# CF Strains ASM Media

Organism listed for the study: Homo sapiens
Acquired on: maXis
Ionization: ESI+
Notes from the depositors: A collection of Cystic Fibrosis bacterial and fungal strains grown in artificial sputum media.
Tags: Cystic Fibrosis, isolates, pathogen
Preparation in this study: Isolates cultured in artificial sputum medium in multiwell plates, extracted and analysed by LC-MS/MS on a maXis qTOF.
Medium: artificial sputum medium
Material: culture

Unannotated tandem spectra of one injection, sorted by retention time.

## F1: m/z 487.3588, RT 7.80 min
strong (>30%): 487.3606
medium (5-30%): 331.1688 206.1506 251.0497 175.1236 171.0206 156.0765 209.1238 314.2263 428.1500 68.9614 167.1383 251.0812 283.2695 301.1203 251.2482 291.0778 472.3541 293.1809 111.0479 314.0220 484.2134 136.0474 230.1040 466.2220 242.2958 311.1892 207.0821

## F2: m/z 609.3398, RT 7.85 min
strong (>30%): 609.3364
medium (5-30%): 104.1114 184.0733 310.3149 321.2418 433.3400 311.3085 157.0217 283.1458 123.1215 379.1722 297.0466 341.2981 101.0627 177.1127 182.0782 164.0813 202.1092 351.2604 572.2868 607.3306 167.0371 199.8716 589.3123 322.2444 265.0605 283.1157 328.3388

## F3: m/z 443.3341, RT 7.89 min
strong (>30%): 443.3337
medium (5-30%): 283.2635 340.3217 101.1086 284.2589 105.0724 211.0801 86.0709 378.7348 130.0608 199.0911 102.0913 209.0748 254.1805 428.4047 153.0958 208.2106 394.4381 278.2068 341.3240 399.3090 157.9745 158.1070 182.9858 164.0201 194.9975 253.1824 210.9993

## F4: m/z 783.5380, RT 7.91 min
strong (>30%): 184.0742 381.2607 425.2634
medium (5-30%): 426.2670 382.2640 425.2197 781.5546 427.2699 402.2618 779.4956 124.9997 185.0831 123.1147 146.9872 344.2236 312.1786 385.2696 233.1049 213.0688 432.3058 427.2164 456.2363 780.6334 337.2315 263.2317 597.4953 726.5479 330.7672

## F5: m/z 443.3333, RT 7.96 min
strong (>30%): 443.3328
medium (5-30%): 441.4091 168.0776 229.0591 131.0899 300.2923 172.9706 86.0710 228.0912 323.1331 340.3167 146.9942 156.0790 229.0920 317.1437 165.0989 441.3340 341.3441 121.1006 167.0355 285.2704 123.0421 234.1776 284.2641 151.1101 95.0480 157.1089 336.3620

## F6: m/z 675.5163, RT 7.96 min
strong (>30%): 321.2396 377.2654 256.0606 268.0580
medium (5-30%): 269.0623 404.0767 378.2728 322.2438 319.2229 184.0725 275.1749 209.1325 323.1582 333.9820 403.2674 213.0666 324.2473 391.0151 184.0982 318.1676 337.2814 375.1920 381.2446 267.1228 142.9589 235.8934 296.1188 301.2092

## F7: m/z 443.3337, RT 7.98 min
strong (>30%): 443.3327
medium (5-30%): 300.2928 440.1611 244.1216 282.2800 57.9946 279.2423 128.1027 184.0765 189.0342 95.0886 219.1735 283.2661 183.0665 332.7441 382.7688
weak (<5%): 123.1170 146.9725 364.2832 399.2336 175.1104 98.9852 149.1324 287.2378 348.2851 406.1826 363.2785 135.1235

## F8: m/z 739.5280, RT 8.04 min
strong (>30%): 739.5320 411.1995 263.2423 337.2765 409.2026
medium (5-30%): 386.2614 335.1673 410.2105 601.5212 264.2345 381.2595 184.0699 383.2157 245.0137 597.4838 179.1474 363.2783 181.1591 169.1564 107.0890 149.1274 239.1528 319.1076 200.1131 576.5120 354.1823 425.3489 117.0938

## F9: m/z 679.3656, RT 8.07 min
strong (>30%): 679.3620
medium (5-30%): 377.2653 303.2697 184.0686 434.4207 677.4416 130.0518 491.1978 180.1841 268.0676 321.2427 311.2594 570.4005 363.2408 153.1279 185.0840 211.0890 622.0397 329.2400 271.1437 544.1379 604.4840 235.2435 677.3240 643.3425 167.0715 348.2928 376.0512

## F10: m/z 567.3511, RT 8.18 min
strong (>30%): 507.3282 183.0538 225.0623 517.3140 518.3154
medium (5-30%): 347.2636 519.3209 243.0711 269.0527 226.0670 184.0585 567.3571 213.0978 321.2915 508.3284 348.2292 364.1768 167.0558 285.1425 491.3382 367.3398 194.9391 207.2049 242.0741 247.0591 236.2229 370.1377 383.3638

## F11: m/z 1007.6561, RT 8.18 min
strong (>30%): 475.2968 419.2348 476.2990
medium (5-30%): 171.1384 387.3075 420.2392 363.1754 585.3325 181.1560 199.1687 111.0451 477.3098 567.3251 586.3385 536.3649 501.2708 129.0560 388.3058 131.0351 369.3008 84.9771 153.1266 307.1086 446.4597 479.3348 189.1484 533.3867 695.0637

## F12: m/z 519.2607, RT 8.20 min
strong (>30%): 519.2599
medium (5-30%): 363.1702 251.0469
weak (<5%): 307.1057 308.1119 109.1062 364.1679 309.1191 251.1394 107.0602 163.0922 238.8394 251.0904 151.0782 296.1391 331.2590 365.1920 133.1002 138.1327 149.0765 152.0621 175.0577 390.7082 337.3140 476.3064 120.0092 143.0848 273.1833

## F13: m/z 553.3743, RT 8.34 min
strong (>30%): 553.3752 145.0754 299.1956
medium (5-30%): 509.3834 203.0839 242.1262 340.3185 214.0643 159.0971 497.2828 244.1396 173.0799 510.3807 493.3469 511.2332 285.1328 161.1056 433.7751 511.4074 270.2769 171.0491 180.0320 354.3378 116.9068 243.1744 337.1937 170.0756 214.0916

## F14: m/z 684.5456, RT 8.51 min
strong (>30%): 353.2672 354.2666
medium (5-30%): 681.4241 682.4232 680.4131 138.0533 354.3188 326.2899 325.2683 336.2271 334.0581 319.2144 118.0984
weak (<5%): 109.1083 299.9967 327.1332 414.0664 278.0610 294.0665 352.2426 379.1141 297.9997 579.3797 304.2500 355.2744 150.0709 243.1725 353.3562

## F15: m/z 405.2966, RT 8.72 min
strong (>30%): 184.0734 359.1793 182.0865 228.9294 121.0677 147.0858 93.0680 170.1025 264.2635 241.2046 261.1942 98.9832 171.1155 297.2520 95.0867 107.0459 150.0246 226.2186 186.1407 242.2029 173.0855 373.3651 247.0717 261.2552 405.3013 159.1209 161.1307 349.1575

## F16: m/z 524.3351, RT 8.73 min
strong (>30%): 288.1964 289.1984
medium (5-30%): 290.1949 377.2932 176.0771 286.1708 270.1919 223.9996 162.0581 280.1232 95.0864 171.9889 161.0979 405.3176 434.2796 233.1140 138.9071 155.0129 197.1185 287.9018 186.0913 311.1750 409.3939 93.0853 390.1152 292.0688 192.0222 246.1477

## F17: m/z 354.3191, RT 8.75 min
strong (>30%): 184.0748 98.9871 124.9966 264.2702 172.0838 86.0986
medium (5-30%): 135.1214 122.1067 159.0688 311.3329 82.0705 131.0898 117.0745 166.0580 97.0467 187.0742 154.1281 99.0583 216.9719 97.1015 214.1293 107.0849 228.1391 174.0939 158.0595 185.0758 310.2115 181.0496

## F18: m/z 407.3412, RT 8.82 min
strong (>30%): 407.3403
medium (5-30%): 182.0833 184.0751 264.2653 245.9700 239.7589 201.8859 321.2383 405.4497 120.0798
weak (<5%): 260.1832 121.0844 124.9960 405.3977 196.0983 366.0458 116.0508 125.0701 232.1347 207.1364 401.1662 405.2973 253.2180 279.9968 392.3761 229.1641 149.0620 238.1794

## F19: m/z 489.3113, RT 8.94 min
strong (>30%): 489.3106
medium (5-30%): 212.0936 227.0813 379.1614 308.1212 163.0871 363.1760 130.0630 435.2161 305.0825 307.1195 191.1444 289.1814 185.0676 271.1205 372.9732 161.1382 323.1042 419.2313
weak (<5%): 211.0945 191.1801 95.0847 251.0458 261.1138 231.8530 233.2019 267.0724 435.3571

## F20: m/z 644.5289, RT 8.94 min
strong (>30%): 644.5256 642.4177 641.4142 301.2110
medium (5-30%): 117.0916 365.3689 418.1152 111.1190 115.0763 200.1581 367.2179 365.2917 142.0547 280.1198 424.2918 366.3004 143.0182 378.4175 190.1672 233.0380 314.1908 641.5983 642.3604 225.1822 302.2041 215.0669 235.2463 549.4861

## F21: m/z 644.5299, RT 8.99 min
strong (>30%): 644.5258
medium (5-30%): 641.4208 282.2771 263.1640 260.1607 187.0850 641.9762 626.4128 301.2108 466.2388 264.2750 387.2581 603.4278 355.2419 642.6072 549.6460 117.0917 281.0988 443.1813 586.3237 158.0545 275.2013 154.1158 234.1774 581.4579 116.1171 365.2968 499.2883

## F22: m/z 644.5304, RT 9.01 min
strong (>30%): 644.5273 264.2659
medium (5-30%): 301.2150 641.4287 611.4142 205.1054 202.9918 642.3839 367.1382 194.2350 81.0759 276.2277 205.2212 387.2505 530.3751 158.9655 381.6613 559.2463 397.6941 417.3233 111.1191 231.0186 291.1625 387.3014 390.3234 396.9690 364.2492 198.1077

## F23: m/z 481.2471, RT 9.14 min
strong (>30%): 481.2474
medium (5-30%): 425.1806 323.1794 425.2467 116.0529 125.0990 223.0160 349.1649 202.1261
weak (<5%): 96.0915 169.0479 215.0641 350.1165 152.1749 212.0980 177.1232 235.0560 238.1089 388.2525 461.3843 165.0605 409.3658 478.3106 147.1147 151.0954 155.9896 126.9511 405.2050

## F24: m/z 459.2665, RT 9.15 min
strong (>30%): 291.0775 403.2045 347.1393
medium (5-30%): 348.1429 404.2036 293.0787 195.1364 292.0879 204.0893 306.2018 321.3096 263.0371 197.0393 167.9487 229.2183 132.9604 195.0670 353.3151 403.2552 214.1293 253.0979 147.0038 179.0012 325.1801 195.0919 421.3858 442.3993 457.3163

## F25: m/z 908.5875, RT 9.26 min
strong (>30%): 575.5023 162.0746 576.5046
medium (5-30%): 577.5180 356.0742 283.0222 305.9829 134.0721 480.7331 151.9518 547.2998 379.1372 247.1779 728.5104 497.0035 537.3240 313.2614 341.3052 427.0111 151.1443 158.1270 433.3107 494.2818 631.4829 149.1299 269.9400 311.2720 309.8369

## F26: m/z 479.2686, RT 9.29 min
strong (>30%): 479.2664 477.3247
medium (5-30%): 322.2690 110.1073 107.0871 253.1296 237.1030 205.0874 271.1536 313.2546 249.0945 221.1114 294.2848 197.0712 198.0829 252.0586 346.1596 347.0696 439.3110 185.0867 477.2921 361.2168 139.0736 224.0979 263.0385 434.3254 223.1289 363.2446

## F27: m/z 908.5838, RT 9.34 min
strong (>30%): 575.5021 576.5077 162.0756
medium (5-30%): 283.0219 305.9775 334.0871 908.5801 126.0524 577.5009 505.2492 550.2289 356.0728 465.2565 889.6547 89.0619 311.2535 644.5425 109.1145 217.1417 563.5228 163.1786 575.6105 184.0796 221.1378 673.5110 288.2021 306.9779 385.8747

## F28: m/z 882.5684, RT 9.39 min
strong (>30%): 549.4886 550.4851 305.9766
medium (5-30%): 603.5287 260.1576 880.4948 193.1229 161.0652 109.1041 277.2462 283.0174 225.1018 282.1765 516.3981 522.2668 208.0042 507.3561 313.2729 879.6302 184.0728 219.1677 223.1823 409.0562 687.5903 627.5347 838.5372 878.5667 212.0922

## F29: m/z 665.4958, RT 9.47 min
strong (>30%): 665.4962
medium (5-30%): 353.2300 663.4893 551.3282 429.1253 137.1323 314.2827 307.2602 293.3102 625.4534 162.0556 282.2767 262.2505 663.4393 337.1536 349.3210 495.2692 447.3847 463.2394 623.4085 410.2592 312.2948 315.3055 541.6227 136.0752 264.2709 409.2751 517.4716

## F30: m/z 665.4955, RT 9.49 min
strong (>30%): 665.4937
medium (5-30%): 264.2676 262.2505 353.2247 354.2218 141.0875 607.3878 135.1009 179.1396 290.2746 95.0925 119.0921 495.2613 213.0603 205.0276 536.4860 608.4393 99.0821 258.1640 613.4953 648.4803 241.0844 565.3980 646.4188 225.1168 411.2584 575.5489 608.4050

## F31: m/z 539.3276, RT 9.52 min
strong (>30%): 537.3125 282.2801
medium (5-30%): 260.1679 283.2820 302.3058 227.0309 159.0692 211.0860 279.0929 281.2968 223.2387 530.2379 183.0532 258.1565 266.2906 269.2942 441.3047 109.1000 135.1169 261.1647 497.2748 87.0474 151.0393 251.0749 456.7378 282.2032 252.9778 428.3185

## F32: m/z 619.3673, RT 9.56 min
strong (>30%): 540.0071 477.9885 558.0175 264.2678
medium (5-30%): 289.9368 455.9824 574.3100 475.9916 617.4490 393.9643 282.2864 616.4454 457.9861 173.0934 331.9570 369.2779 541.0077 619.3589 476.0617 333.9648 411.9881 173.1221 329.9506 447.2079 543.2657 163.1252 188.1142 477.3829

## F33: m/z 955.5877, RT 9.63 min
strong (>30%): 955.5816
medium (5-30%): 953.5610 259.1688 260.1671 321.2383 362.0255 643.1353 104.8749 306.2817 579.2551 803.5544 825.5438 952.6807 400.2470 575.3577 937.5313 952.4046 458.2682 408.1680 646.0574 305.9722 328.1585 389.9071 426.9248 529.2814 551.1711 950.7551 952.7359

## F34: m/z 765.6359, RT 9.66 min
strong (>30%): 367.3180 368.3192
medium (5-30%): 184.0721 627.5316 625.5160
weak (<5%): 185.0753 628.5278 421.3076 164.0094 212.0863 462.3367 762.5979 369.3236 186.0786 626.5139 330.2781 603.5349 575.5001 723.4958 422.3076 291.0301 623.4998 367.1555 283.2860 227.1193 268.3325 586.4915 123.0442

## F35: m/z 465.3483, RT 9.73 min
strong (>30%): 377.2935 405.2875 423.2933 378.2973
medium (5-30%): 406.2959 424.3091 465.3430 409.2290 463.3162 280.2996 407.1848 134.0883 111.0395 366.3197 428.2896 263.1189 227.1763 393.2074 375.0879 122.1045 209.1036 228.1121 427.2906 169.1565 137.0973 285.2166 212.2399 421.3450

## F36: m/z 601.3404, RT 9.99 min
strong (>30%): 601.3450
medium (5-30%): 599.4666 599.3331 95.0929 79.0536 192.1077 162.0911 260.1930 583.3373 175.0500 189.1655 282.2500 133.0866 218.0802 375.1689 120.0812 255.2371 599.5106 123.1203 260.1668 264.2682 276.1452 286.1823 295.2028 518.5348 332.1644 233.1779 137.1346

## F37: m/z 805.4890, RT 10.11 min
strong (>30%): 184.0728
medium (5-30%): 527.2949 233.1755 415.1789 117.0936 284.0065 803.4845 416.1741 175.1294 563.2365 573.4512 107.0498 666.5378 122.9558 266.9923 504.3284 185.0782 248.1098 292.2348 374.1869 139.9020 291.2298 313.1202 487.3259 583.3472 733.4269 97.0720 146.9808

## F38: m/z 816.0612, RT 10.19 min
strong (>30%): 184.0734
medium (5-30%): 186.1246 796.6647 816.0571 634.6054 616.6048 117.0912 618.6031 215.1464 157.1028 797.6647 118.0940 175.1307 302.2074 286.1814 176.1346 635.6136 291.2237 814.5587 429.2826 244.1613 329.2467 813.5406 233.1685 273.1826 675.6172 349.2501 487.3586

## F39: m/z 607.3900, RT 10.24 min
strong (>30%): 495.2651 551.3287
medium (5-30%): 496.2703 440.2006 552.3309 439.2061 363.1778 553.3212 604.4084 383.1458 347.1769 497.2730 282.2772 605.5952 293.2558 287.1873 364.1847 268.1667 477.5092 604.3640 283.2543 293.0890 211.0773 437.3589 157.1736 207.0964 576.7225 259.2575

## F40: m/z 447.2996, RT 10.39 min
strong (>30%): 447.2970 238.0734 237.0653 445.2468
medium (5-30%): 170.0599 264.0935 251.0854 171.0646 399.2388 305.1208 407.3226 266.1001 185.0714 200.9774 236.0641 278.0973 431.2772 431.0914 291.1183 148.1435 184.2113 295.1991 378.2358 352.2359 137.0880 307.1388 150.1414 250.2469

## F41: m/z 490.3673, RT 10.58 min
strong (>30%): 490.3690 405.3220
medium (5-30%): 409.3415 433.3302 383.3756 404.3056 451.3419 95.0894 339.2993 483.8413 211.0830 149.1299 409.0519 231.1725 462.3214 487.3044 473.3479 487.3751 184.1088 420.2439 134.0606 314.1732 381.3025 381.4242 451.3157 93.0661 207.2135 420.3279

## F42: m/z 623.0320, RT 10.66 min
strong (>30%): 540.0043 623.0317 264.2692 475.9983 477.9898
medium (5-30%): 415.9779 558.0104 393.9686 620.5700 236.2337 455.9847 125.9900 433.9734 619.3773 413.9846 282.2744 470.3732 351.9595 540.0779 270.9801 542.0104 601.5502 247.9413 575.2581 63.9708 478.0623 620.3774 352.0199

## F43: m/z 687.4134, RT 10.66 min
strong (>30%): 687.4138 549.4868
medium (5-30%): 264.2679 550.4935 685.4371 85.0981
weak (<5%): 683.6272 274.1391 206.1164 618.4960 631.3934 178.1168 239.2376 270.7119 408.2567 125.1457 266.2528 109.0990 265.2628 107.0871 186.1266 685.5664 617.5142 81.0705 260.0906 488.5624 685.5190 167.1588

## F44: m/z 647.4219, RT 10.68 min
strong (>30%): 264.2672 647.4260 265.2705 262.2522 591.3621
medium (5-30%): 263.2573 283.2846 282.2754 630.6153 592.3485 479.2373 252.2666 318.6641 150.0515 250.2607 117.0939 335.3456 644.5463 133.0843 253.2860 479.2961 632.6110 549.0687 399.3131 69.0489 535.2991 105.0684 591.4325

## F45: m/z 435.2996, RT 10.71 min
strong (>30%): 435.2972 238.0733
medium (5-30%): 433.3582 146.9532 213.0672 224.0919 316.0754 240.0853 293.1468 433.2809 179.1057 198.0577 226.0722 225.0690 239.0803 263.1964 283.2594 284.2673 249.0316 237.0584 405.3737 76.9695 250.0836 296.7382 313.2756 416.3817 202.1148 212.0691

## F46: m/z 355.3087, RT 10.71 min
strong (>30%): 355.3110
medium (5-30%): 159.0924 158.0803 171.0880 124.0916 342.2682 188.1007 223.0635 106.0937 125.0634 144.0712 188.1416 176.0613 353.2890 170.0989 284.2975 125.0034 135.0475 199.0321 157.1038 120.0397 353.3861 143.0611 310.8842 312.6918 172.0905 146.0609 255.1958

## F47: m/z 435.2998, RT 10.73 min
strong (>30%): 435.2998 238.0742
medium (5-30%): 224.0918 198.0769 169.1151 227.0265 224.0610 215.0786 187.1503 376.2861 410.3315 200.0936 154.0196 163.1506 197.9818 278.1936 153.0909 345.1943 171.0595 281.1289 237.0762 140.0504 253.0883 305.2216 227.7459 432.4298 377.1388 420.3266

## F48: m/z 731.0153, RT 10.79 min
strong (>30%): 184.0730 206.1377
medium (5-30%): 590.5210 157.1222 205.1413 617.5133 728.0115 589.5120 203.1101 261.1613 714.5369 728.4707 87.0455 273.2100 580.3751 455.3282 115.0721 133.0865 179.1342 185.0786 532.9233 203.1218 563.5085 109.0999 694.5087 728.6133 233.1808 264.1782

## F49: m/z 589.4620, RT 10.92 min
strong (>30%): 587.5426
medium (5-30%): 264.2703 490.3832 123.0380 261.1708 409.7723 220.2049 293.2116 179.0279 536.3296 175.1364 187.0716 408.2647 546.4031 494.0038 371.2520 424.2146 365.2668 531.2593 99.0861 345.2057 282.1432 310.3122 426.3996 338.0376 587.3643 313.1983 587.4349

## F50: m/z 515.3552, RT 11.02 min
strong (>30%): 515.3544
medium (5-30%): 284.2809 256.1685 290.8066 513.3679 408.7831 498.6716 291.2848 237.1407 274.2096 272.0217 256.2608 470.3345 513.4348 271.2682 193.0788 210.1283 263.1642 287.0426 336.8435 427.3570 280.8559 374.3301 123.0862 304.7879 195.0949 428.7961 481.4137

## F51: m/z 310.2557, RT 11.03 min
strong (>30%): 186.0551 310.2567
medium (5-30%): 99.0125 175.0618 188.0720 174.0520 146.0590 112.0211 226.0842 187.0591 161.0552 81.0705 187.0825 229.1011 130.1448 91.0521 77.8931 142.0667 147.0666 174.0704 227.1435 81.0401 196.0734 126.0368 196.1124 109.0980 113.0215 184.0928
